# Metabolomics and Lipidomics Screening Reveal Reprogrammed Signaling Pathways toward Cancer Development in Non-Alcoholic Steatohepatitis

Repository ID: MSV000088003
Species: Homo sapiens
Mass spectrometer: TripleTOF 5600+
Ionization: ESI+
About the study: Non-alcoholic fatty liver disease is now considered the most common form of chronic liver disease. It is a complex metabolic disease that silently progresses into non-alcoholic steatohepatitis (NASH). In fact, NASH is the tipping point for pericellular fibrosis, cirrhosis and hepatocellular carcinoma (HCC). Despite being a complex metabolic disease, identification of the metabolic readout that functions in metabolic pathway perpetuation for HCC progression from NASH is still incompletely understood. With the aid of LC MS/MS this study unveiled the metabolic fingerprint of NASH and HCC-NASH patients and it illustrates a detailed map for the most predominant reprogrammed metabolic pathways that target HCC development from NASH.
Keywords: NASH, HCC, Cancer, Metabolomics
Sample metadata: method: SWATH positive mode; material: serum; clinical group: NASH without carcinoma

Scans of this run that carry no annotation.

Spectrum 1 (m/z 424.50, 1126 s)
strong (>30%): 199.074 299.160 399.249 400.253 400.341 401.343 421.233
medium (5-30%): 59.059 85.027 185.114 257.074 271.153 300.163 301.171 341.271 387.201 401.255 402.346 408.286 409.182 410.297 422.235

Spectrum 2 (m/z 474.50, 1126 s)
strong (>30%): 464.315 465.315
medium (5-30%): 59.059 104.106 112.896 184.073 292.300 310.312 341.020 429.093 443.263 445.123 446.127 446.306 451.365 452.312 453.321 454.336 457.303 461.277 466.325 471.336

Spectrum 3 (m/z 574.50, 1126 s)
strong (>30%): 341.302 512.415 550.378 553.315 556.450 560.314 562.328 563.334 565.310
medium (5-30%): 104.106 495.390 511.279 513.417 527.253 555.320 561.316 563.213 564.445 565.432 569.422 570.357 571.359

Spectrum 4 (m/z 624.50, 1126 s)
strong (>30%): 341.303 355.069 546.331 610.179 611.182 612.182 620.437
medium (5-30%): 221.081 266.996 281.050 356.071 357.068 547.350 556.450 557.442 560.343 603.418 604.371 608.363 613.184 614.177 621.422

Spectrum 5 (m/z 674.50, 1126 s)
strong (>30%): 184.073 341.021 429.091 546.329 600.462 656.353 657.337 658.392 664.463 665.419 666.380
medium (5-30%): 221.086 270.319 355.063 601.471 621.404 655.333 656.523 661.288 663.454 665.484 671.422

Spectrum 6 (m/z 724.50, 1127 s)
strong (>30%): 184.071 703.571 704.574
medium (5-30%): 381.107 421.231 546.325 644.491 645.493 701.550 702.552 705.578 708.486 709.470 717.537 718.558
weak (<5%): 185.076 682.462 701.347 706.527 710.436 713.450 717.377

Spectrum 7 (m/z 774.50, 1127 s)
strong (>30%): 184.074 437.208 756.552 758.565 760.587 761.593
medium (5-30%): 397.156 399.251 421.235 546.335 688.523 752.505 754.528 757.552 758.215 759.240 759.561 760.223 762.239 762.596 768.578 772.569

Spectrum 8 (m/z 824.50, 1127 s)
strong (>30%): 399.250 421.233 437.206 806.573 807.572
medium (5-30%): 184.073 400.248 422.234 425.164 438.207 439.208 546.329 804.546 807.438 808.585 810.594 811.608 812.596 818.508 819.498 820.492 822.541

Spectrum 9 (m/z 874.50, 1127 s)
strong (>30%): 546.332 851.479 861.485
medium (5-30%): 397.160 540.213 547.346 548.321 602.471 604.487 620.432 660.474 797.513 850.568 852.472 853.439 853.523 856.564 857.550 864.459 867.373 871.499 872.579

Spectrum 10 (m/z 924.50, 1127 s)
strong (>30%): 546.331 547.334 694.343 698.382 720.357 810.285 828.268 901.524 902.025 902.943 903.487 904.573 905.502 906.506 907.279 908.239 917.495 918.591 919.575 921.907 922.007 922.571

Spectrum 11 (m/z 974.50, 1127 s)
strong (>30%): 397.162 437.213 540.246 546.334 547.329 694.357 742.532 898.188 954.424 956.186 962.623 963.637 964.164 965.510 965.912 966.656 967.953
medium (5-30%): 548.336 692.398 698.366 712.385 953.526

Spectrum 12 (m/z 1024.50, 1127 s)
strong (>30%): 546.330 956.166 1006.698 1015.418 1018.094
medium (5-30%): 112.896 682.441 904.010 926.199 960.145 962.165 976.182 986.658 1003.390 1006.407 1007.743 1008.604 1008.648 1010.668 1014.420 1018.615 1022.586
